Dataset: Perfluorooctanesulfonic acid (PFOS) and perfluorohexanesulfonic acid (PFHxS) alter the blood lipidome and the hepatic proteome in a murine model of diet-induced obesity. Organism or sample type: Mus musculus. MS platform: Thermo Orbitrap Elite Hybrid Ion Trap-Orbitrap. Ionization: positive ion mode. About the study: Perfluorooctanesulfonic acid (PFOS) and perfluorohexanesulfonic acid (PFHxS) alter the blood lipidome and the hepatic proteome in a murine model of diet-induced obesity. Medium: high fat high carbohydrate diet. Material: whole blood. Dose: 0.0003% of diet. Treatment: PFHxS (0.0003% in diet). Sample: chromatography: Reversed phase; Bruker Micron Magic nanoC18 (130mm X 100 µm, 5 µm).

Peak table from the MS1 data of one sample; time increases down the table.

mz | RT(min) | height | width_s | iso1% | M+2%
633.150 | 32.36 | 2.9e3 | 17 | 45 | -
776.232 | 32.36 | 2.7e3 | 10 | - | -
707.169 | 32.36 | 2.5e3 | 16 | - | -
389.251 | 32.36 | 2.1e3 | 11 | - | -
629.194 | 32.36 | 2.0e3 | 13 | - | -
450.873 | 32.36 | 1.9e3 | 12 | - | -
1111.289 | 32.36 | 1.6e3 | 24 | 86 | -
1038.271 | 32.36 | 1.3e3 | 27 | 103 | -
436.879 | 32.36 | 9.3e2 | 23 | - | -
1146.327 | 32.36 | 9.1e2 | 20 | - | -
630.406 | 32.36 | 8.9e2 | 20 | - | -
963.251 | 32.36 | 8.5e2 | 16 | - | -
427.281 | 32.36 | 8.2e2 | 7 | - | -
430.888 | 32.39 | 1.6e4 | 10 | 8 | 72
428.891 | 32.39 | 7.8e3 | 10 | - | -
434.882 | 32.39 | 5.5e3 | 10 | - | -
452.870 | 32.39 | 4.4e3 | 10 | - | -
454.867 | 32.39 | 3.7e3 | 8 | - | -
456.864 | 32.39 | 1.6e3 | 9 | - | -
680.394 | 32.39 | 8.0e2 | 28 | - | -
507.101 | 32.43 | 1.5e3 | 259 | - | -
758.221 | 32.46 | 2.7e3 | 267 | - | -
643.887 | 32.46 | 9.2e2 | 24 | - | -
655.382 | 32.46 | 8.5e2 | 39 | - | -
768.981 | 32.49 | 8.7e2 | 12 | - | -
639.395 | 32.49 | 8.2e2 | 28 | - | -
571.323 | 32.51 | 1.5e3 | 13 | - | -
621.875 | 32.51 | 8.1e2 | 36 | - | -
684.203 | 32.54 | 1.2e4 | 309 | 51 | -
687.200 | 32.54 | 2.0e3 | 160 | - | -
674.432 | 32.54 | 1.2e3 | 17 | - | -
635.374 | 32.54 | 1.1e3 | 35 | - | -
758.455 | 32.54 | 8.9e2 | 43 | - | -
432.090 | 32.59 | 1.2e3 | 57 | - | -
654.125 | 32.59 | 1.1e3 | 141 | - | -
358.049 | 32.59 | 9.5e2 | 52 | - | -
577.126 | 32.62 | 9.2e3 | 1190 | - | -
616.139 | 32.62 | 1.6e3 | 305 | - | -
665.901 | 32.62 | 1.0e3 | 35 | 68 | -
679.400 | 32.62 | 9.0e2 | 24 | - | -
657.387 | 32.65 | 1.3e3 | 32 | 68 | -
759.222 | 32.67 | 1.6e3 | 262 | - | -
617.136 | 32.67 | 1.3e3 | 97 | - | -
655.122 | 32.67 | 8.4e2 | 64 | - | -
668.378 | 32.67 | 8.4e2 | 18 | - | -
710.429 | 32.71 | 1.1e3 | 15 | - | -
683.420 | 32.71 | 1.1e3 | 30 | - | -
718.458 | 32.71 | 9.3e2 | 18 | - | -
612.180 | 32.73 | 1.2e4 | 406 | - | -
702.213 | 32.73 | 6.1e3 | 10 | 47 | -
850.251 | 32.73 | 4.4e3 | 10 | - | -
776.232 | 32.73 | 4.3e3 | 10 | 75 | -
758.569 | 32.73 | 4.3e3 | 8 | - | -
815.214 | 32.73 | 4.0e3 | 10 | 78 | -
686.200 | 32.73 | 3.9e3 | 262 | - | -
741.195 | 32.73 | 3.2e3 | 61 | 67 | -
651.145 | 32.73 | 2.9e3 | 254 | 60 | -
653.334 | 32.73 | 1.2e3 | 114 | - | -
687.914 | 32.73 | 1.1e3 | 24 | 101 | -
669.906 | 32.73 | 9.6e2 | 33 | - | -
637.093 | 32.73 | 9.5e2 | 29 | - | -
479.124 | 32.73 | 8.2e2 | 12 | - | -
655.884 | 32.73 | 7.7e2 | 23 | - | -
543.117 | 32.81 | 3.3e3 | 289 | - | -
368.241 | 32.81 | 1.6e3 | 10 | - | -
701.413 | 32.81 | 1.2e3 | 16 | - | -
659.417 | 32.81 | 8.9e2 | 21 | - | -
702.408 | 32.81 | 8.8e2 | 38 | - | -
540.213 | 32.81 | 8.5e2 | 15 | - | -
631.353 | 32.81 | 8.4e2 | 34 | - | -
511.251 | 32.81 | 7.7e2 | 37 | - | -
680.425 | 32.84 | 2.9e3 | 126 | - | -
724.953 | 32.84 | 2.1e3 | 142 | - | -
755.480 | 32.84 | 1.4e3 | 76 | - | -
441.209 | 32.84 | 1.4e3 | 79 | - | -
709.927 | 32.84 | 1.2e3 | 33 | - | -
705.434 | 32.84 | 1.0e3 | 34 | - | -
699.408 | 32.84 | 9.7e2 | 68 | - | -
679.902 | 32.84 | 9.2e2 | 22 | - | -
731.940 | 32.84 | 8.4e2 | 35 | 79 | -
762.484 | 32.84 | 8.4e2 | 16 | - | -
723.427 | 32.88 | 1.1e3 | 26 | 119 | -
751.936 | 32.88 | 9.2e2 | 19 | - | -
692.406 | 32.88 | 8.9e2 | 21 | - | -
609.359 | 32.88 | 8.7e2 | 27 | - | -
542.324 | 32.92 | 3.0e3 | 21 | - | -
658.914 | 32.92 | 2.0e3 | 153 | - | -
766.471 | 32.92 | 1.2e3 | 30 | - | -
592.875 | 32.92 | 1.1e3 | 20 | - | -
710.484 | 32.92 | 9.3e2 | 10 | - | -
648.380 | 32.92 | 8.3e2 | 41 | - | -
506.104 | 32.98 | 3.8e3 | 316 | - | -
677.916 | 32.98 | 2.2e3 | 176 | - | -
462.069 | 32.98 | 2.2e3 | 22 | - | -
689.440 | 32.98 | 2.1e3 | 135 | 56 | -
622.899 | 32.98 | 1.5e3 | 143 | - | -
653.425 | 32.98 | 1.5e3 | 142 | - | -
697.955 | 32.98 | 1.2e3 | 41 | - | -
500.379 | 32.98 | 1.2e3 | 23 | - | -
483.353 | 32.98 | 1.1e3 | 14 | - | -
677.395 | 32.98 | 8.1e2 | 34 | - | -
440.088 | 33.02 | 6.4e3 | 17 | - | -
664.197 | 33.02 | 4.4e3 | 16 | 33 | -
505.334 | 33.02 | 3.8e3 | 27 | 27 | -
710.951 | 33.02 | 2.5e3 | 124 | - | -
645.414 | 33.02 | 1.5e3 | 147 | - | -
763.491 | 33.02 | 1.2e3 | 80 | 72 | -
611.375 | 33.02 | 1.0e3 | 22 | 108 | -
545.344 | 33.02 | 8.1e2 | 19 | - | -
471.131 | 33.08 | 2.9e3 | 50 | - | -
666.925 | 33.08 | 2.7e3 | 83 | - | -
765.969 | 33.08 | 1.4e3 | 48 | - | -
385.183 | 33.08 | 1.2e3 | 45 | - | -
634.393 | 33.08 | 9.1e2 | 31 | - | -
744.459 | 33.08 | 8.5e2 | 39 | - | -
613.180 | 33.12 | 4.4e3 | 300 | 36 | -
732.965 | 33.12 | 2.5e3 | 88 | - | -
449.149 | 33.12 | 2.0e3 | 53 | - | -
478.208 | 33.12 | 1.8e3 | 29 | - | -
427.230 | 33.12 | 1.3e3 | 61 | - | -
591.313 | 33.12 | 1.3e3 | 79 | - | -
623.401 | 33.12 | 1.1e3 | 50 | - | -
451.303 | 33.12 | 9.8e2 | 19 | - | -
551.318 | 33.12 | 9.1e2 | 46 | - | -
451.267 | 33.12 | 8.7e2 | 41 | - | -
631.414 | 33.12 | 8.3e2 | 26 | - | -
713.430 | 33.14 | 1.4e3 | 64 | - | -
500.243 | 33.14 | 1.3e3 | 15 | - | -
473.251 | 33.14 | 1.3e3 | 58 | - | -
544.118 | 33.14 | 1.1e3 | 98 | - | -
658.382 | 33.14 | 1.1e3 | 66 | - | -
399.199 | 33.17 | 2.7e3 | 40 | - | -
778.229 | 33.17 | 1.7e3 | 56 | - | -
781.187 | 33.17 | 1.2e3 | 15 | - | -
541.121 | 33.19 | 1.2e4 | 426 | 40 | -
393.086 | 33.19 | 4.6e3 | 45 | 20 | -
592.324 | 33.19 | 3.9e3 | 65 | 45 | -
700.431 | 33.19 | 1.6e3 | 150 | - | -
735.443 | 33.19 | 1.2e3 | 56 | - | -
768.980 | 33.19 | 1.1e3 | 35 | - | -
691.919 | 33.19 | 1.1e3 | 85 | - | -
433.065 | 33.19 | 9.3e2 | 55 | - | -
409.256 | 33.19 | 9.2e2 | 15 | - | -
483.133 | 33.19 | 8.6e2 | 17 | - | -
469.099 | 33.23 | 1.1e4 | 291 | - | -
724.451 | 33.23 | 2.4e3 | 135 | - | -
560.333 | 33.23 | 2.1e3 | 189 | - | -
475.266 | 33.23 | 1.9e3 | 134 | - | -
361.139 | 33.23 | 1.3e3 | 25 | - | -
669.905 | 33.23 | 1.1e3 | 36 | - | -
477.034 | 33.23 | 1.1e3 | 48 | - | -
703.442 | 33.23 | 1.1e3 | 69 | - | -
493.277 | 33.23 | 1.0e3 | 41 | - | -
777.493 | 33.23 | 1.0e3 | 30 | - | -
465.246 | 33.23 | 1.0e3 | 31 | - | -
447.235 | 33.23 | 9.1e2 | 23 | - | -
533.006 | 33.23 | 8.2e2 | 11 | - | -
594.340 | 33.25 | 3.4e3 | 45 | 43 | -
711.453 | 33.25 | 2.1e3 | 101 | 46 | -
680.927 | 33.25 | 2.1e3 | 147 | 60 | -
461.251 | 33.25 | 1.1e3 | 37 | - | -
625.378 | 33.25 | 1.1e3 | 64 | - | -
616.323 | 33.25 | 8.1e2 | 44 | - | -
399.045 | 33.25 | 8.1e2 | 15 | - | -
431.091 | 33.28 | 4.1e3 | 32 | - | -
768.478 | 33.28 | 1.3e3 | 71 | - | -
741.980 | 33.28 | 1.1e3 | 44 | - | -
636.129 | 33.28 | 8.4e2 | 24 | - | -
658.412 | 33.30 | 2.6e3 | 133 | - | -
667.428 | 33.30 | 2.1e3 | 68 | - | -
678.418 | 33.30 | 1.5e3 | 125 | - | -
614.889 | 33.30 | 1.3e3 | 73 | - | -
380.200 | 33.34 | 4.3e3 | 10 | - | -
688.938 | 33.34 | 3.0e3 | 127 | - | -
610.371 | 33.34 | 2.2e3 | 60 | - | -
721.942 | 33.34 | 2.1e3 | 152 | - | -
746.465 | 33.34 | 2.0e3 | 157 | - | -
719.967 | 33.34 | 1.5e3 | 84 | - | -
669.404 | 33.34 | 1.5e3 | 130 | - | -
479.298 | 33.34 | 1.4e3 | 72 | - | -
656.405 | 33.34 | 1.3e3 | 130 | - | -
576.328 | 33.38 | 4.9e3 | 134 | 41 | -
558.317 | 33.38 | 4.1e3 | 155 | - | -
470.099 | 33.38 | 2.6e3 | 112 | - | -
590.308 | 33.38 | 2.0e3 | 113 | - | -
633.890 | 33.38 | 1.6e3 | 80 | - | -
691.416 | 33.38 | 1.6e3 | 108 | - | -
636.901 | 33.38 | 1.6e3 | 152 | - | -
647.390 | 33.38 | 1.4e3 | 98 | - | -
598.311 | 33.38 | 1.2e3 | 81 | - | -
391.173 | 33.38 | 1.1e3 | 36 | - | -
441.297 | 33.43 | 8.1e3 | 85 | 25 | -
358.071 | 33.43 | 3.8e3 | 45 | - | -
469.329 | 33.43 | 2.6e3 | 68 | - | -
421.329 | 33.43 | 2.3e3 | 75 | - | -
574.312 | 33.43 | 2.2e3 | 126 | - | -
385.092 | 33.43 | 2.0e3 | 10 | - | -
395.167 | 33.43 | 1.5e3 | 180 | - | -
395.081 | 33.43 | 1.2e3 | 40 | - | -
600.887 | 33.43 | 1.1e3 | 73 | - | -
